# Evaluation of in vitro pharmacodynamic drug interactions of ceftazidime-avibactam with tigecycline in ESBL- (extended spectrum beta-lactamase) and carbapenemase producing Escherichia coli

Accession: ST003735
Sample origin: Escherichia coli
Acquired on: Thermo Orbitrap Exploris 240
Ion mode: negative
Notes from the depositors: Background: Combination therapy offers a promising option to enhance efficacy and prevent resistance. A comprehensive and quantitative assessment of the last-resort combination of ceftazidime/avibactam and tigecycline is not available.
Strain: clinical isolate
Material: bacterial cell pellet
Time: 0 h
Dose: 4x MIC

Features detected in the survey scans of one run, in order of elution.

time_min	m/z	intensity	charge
6.86	61.018	2.1e6	-
6.86	120.085	3.2e5	-
6.87	137.105	5.1e5	-
6.88	213.125	4.3e5	1
6.88	219.066	1.1e5	-
6.88	121.086	8.9e4	-
6.89	61.018	2.1e6	-
6.89	134.895	7.1e5	-
6.89	143.035	1.5e5	-
6.90	73.030	8.0e5	1
6.91	120.085	4.1e5	-
6.91	103.040	2.1e5	1
6.92	170.834	1.6e6	-
6.92	176.826	1.3e5	-
6.92	179.047	8.9e4	-
6.93	137.105	4.8e5	-
6.93	203.092	3.0e5	-
6.93	356.172	1.3e5	-
6.95	132.868	3.6e5	-
6.95	103.040	2.4e5	1
6.95	198.075	8.6e4	-
6.96	171.066	9.7e5	1
6.96	134.895	8.3e5	-
6.96	179.038	1.0e5	-
6.97	136.892	2.6e5	-
6.97	135.895	1.1e5	-
6.98	114.056	2.7e5	-
6.99	106.041	5.0e5	-
6.99	65.015	3.3e5	1
6.99	194.906	1.8e5	-
6.99	91.030	8.3e4	-
7.02	116.929	1.1e5	-
7.03	61.018	1.9e6	-
7.04	208.935	5.7e5	-
7.04	286.912	3.5e5	-
7.04	210.932	2.2e5	-
7.04	250.982	2.0e5	-
7.04	232.925	1.9e5	-
7.04	313.931	1.7e5	1
7.04	172.958	1.5e5	-
7.04	288.909	1.2e5	-
7.04	346.027	9.3e4	-
7.04	278.001	8.7e4	-
7.05	119.073	1.6e6	-
7.05	114.056	8.7e5	-
7.05	145.051	3.4e5	1
7.05	106.041	3.3e5	-
7.05	235.954	1.4e5	-
7.05	187.109	1.3e5	1
7.06	132.868	4.3e5	-
7.06	158.939	1.2e5	-
7.07	267.147	2.3e5	1
7.07	318.157	9.4e4	-
7.07	60.018	8.5e4	-
7.11	137.105	5.3e5	-
7.11	203.023	2.6e5	-
7.11	201.076	1.4e5	-
7.11	247.923	1.0e5	-
7.12	61.018	2.1e6	-
7.12	197.852	5.1e5	1
7.12	254.937	2.3e5	1
7.12	179.038	1.0e5	-
7.13	156.991	8.2e5	-
7.13	171.834	3.6e5	-
7.13	249.920	1.2e5	-
7.13	242.967	9.9e4	-
7.13	118.070	9.2e4	-
7.13	283.029	8.0e4	-
7.14	195.855	4.4e5	-
7.14	234.976	1.9e5	-
7.14	240.970	1.9e5	-
7.14	201.848	9.2e4	-
7.15	114.056	1.5e6	1
7.15	173.831	4.9e5	-
7.16	195.811	1.5e6	1
7.16	217.003	1.4e6	1
7.16	235.974	3.5e5	-
7.16	202.026	2.4e5	1
7.16	261.893	1.6e5	-
7.16	367.893	1.4e5	-
7.18	201.026	2.1e6	1
7.18	365.896	1.3e5	-
7.18	263.890	9.5e4	-
7.18	236.971	8.0e4	-
7.19	155.866	4.6e5	-
7.19	201.802	2.8e5	-
7.19	249.941	2.6e5	-
7.19	193.816	1.7e5	-
7.19	244.924	1.6e5	-
7.19	176.837	8.4e4	-
7.20	134.895	1.7e6	-
7.20	132.868	8.4e5	-
7.20	153.869	7.9e5	-
7.20	134.865	4.7e5	-
7.20	247.944	4.5e5	-
7.20	134.866	3.0e5	-
7.20	242.927	2.4e5	-
7.20	136.863	2.1e5	-
7.20	172.842	2.1e5	-
7.20	174.840	1.9e5	-
7.20	192.856	1.4e5	-
7.20	187.861	1.2e5	-
7.21	209.949	3.8e5	1
7.21	190.859	1.8e5	-
7.22	182.930	9.7e5	1
7.22	259.816	2.4e5	-
7.22	206.049	1.9e5	-
7.22	169.834	1.8e5	-
7.22	191.858	1.0e5	-
7.23	255.822	7.2e5	-
7.23	257.819	7.1e5	-
7.23	189.862	2.5e5	-
7.23	221.155	2.2e5	-
7.23	178.823	1.8e5	-
7.23	330.156	1.6e5	-
7.23	219.846	1.2e5	-
7.23	302.746	8.7e4	-
7.23	221.843	8.4e4	-
7.24	155.911	1.8e6	1
7.24	176.826	1.7e6	-
7.24	174.827	1.4e6	-
7.24	130.889	1.2e6	-
7.24	92.928	7.4e5	-
7.24	175.828	4.1e5	-
7.24	194.906	3.7e5	-
7.24	185.057	2.9e5	-
7.24	331.150	2.9e5	1
7.24	236.106	2.5e5	1
7.24	197.057	1.6e5	-
7.24	313.096	1.1e5	-
7.24	386.055	1.1e5	-
7.24	269.139	1.0e5	-
7.24	264.149	9.4e4	-
7.24	235.049	9.3e4	-
7.25	128.892	1.7e6	-
7.25	277.119	1.6e6	1
7.25	291.099	4.9e5	1
7.25	387.052	4.4e5	1
7.25	248.943	2.6e5	-
7.25	130.957	2.2e5	-
7.25	327.076	1.3e5	-
7.25	96.970	1.3e5	-
7.25	251.981	1.2e5	-
7.25	221.031	1.1e5	-
7.25	63.993	9.0e4	-
7.25	300.749	8.5e4	-
7.25	225.088	8.1e4	-
7.26	166.835	1.7e6	1
7.26	265.038	1.0e6	1
7.26	161.842	9.9e5	-
7.26	159.845	8.9e5	-
7.26	329.153	8.9e5	-
7.26	215.033	8.6e5	1
7.26	241.031	6.4e5	1
7.26	136.892	5.5e5	-
7.26	220.971	4.6e5	-
7.26	246.946	4.5e5	-
7.26	319.008	4.2e5	-
7.26	159.906	3.2e5	-
7.26	169.832	3.1e5	-
7.26	328.169	2.8e5	1
7.26	170.830	2.8e5	-
7.26	196.994	2.4e5	-
7.26	158.847	2.4e5	-
7.26	119.947	2.4e5	-
7.26	158.939	1.8e5	-
7.26	301.968	1.7e5	-
7.26	325.005	1.5e5	-
7.26	321.005	1.5e5	-
7.26	319.025	1.5e5	-
7.26	179.956	1.4e5	-
7.26	354.956	1.3e5	-
7.26	243.926	1.3e5	-
7.26	280.938	1.2e5	-
7.26	186.114	1.1e5	-
7.26	133.992	1.1e5	-
7.26	266.037	1.0e5	-
7.26	363.015	9.9e4	-
7.26	369.012	9.8e4	-
7.26	221.994	8.4e4	-
7.27	276.978	2.0e6	-
7.27	210.932	1.9e6	-
7.27	134.895	1.7e6	-
7.27	250.982	1.3e6	-
7.27	166.837	1.0e6	-
7.27	300.968	9.6e5	-
7.27	173.004	9.0e5	-
7.27	275.982	5.2e5	-
7.27	252.979	4.5e5	-
7.27	222.991	3.3e5	-
7.27	175.001	3.1e5	-
7.27	277.978	3.0e5	-
7.27	264.041	2.8e5	-
7.27	299.972	2.5e5	-
7.27	174.964	2.4e5	-
7.27	234.931	2.1e5	-
7.27	241.929	2.1e5	-
7.27	135.895	2.0e5	-
7.27	222.968	1.8e5	-
7.27	240.015	1.7e5	-
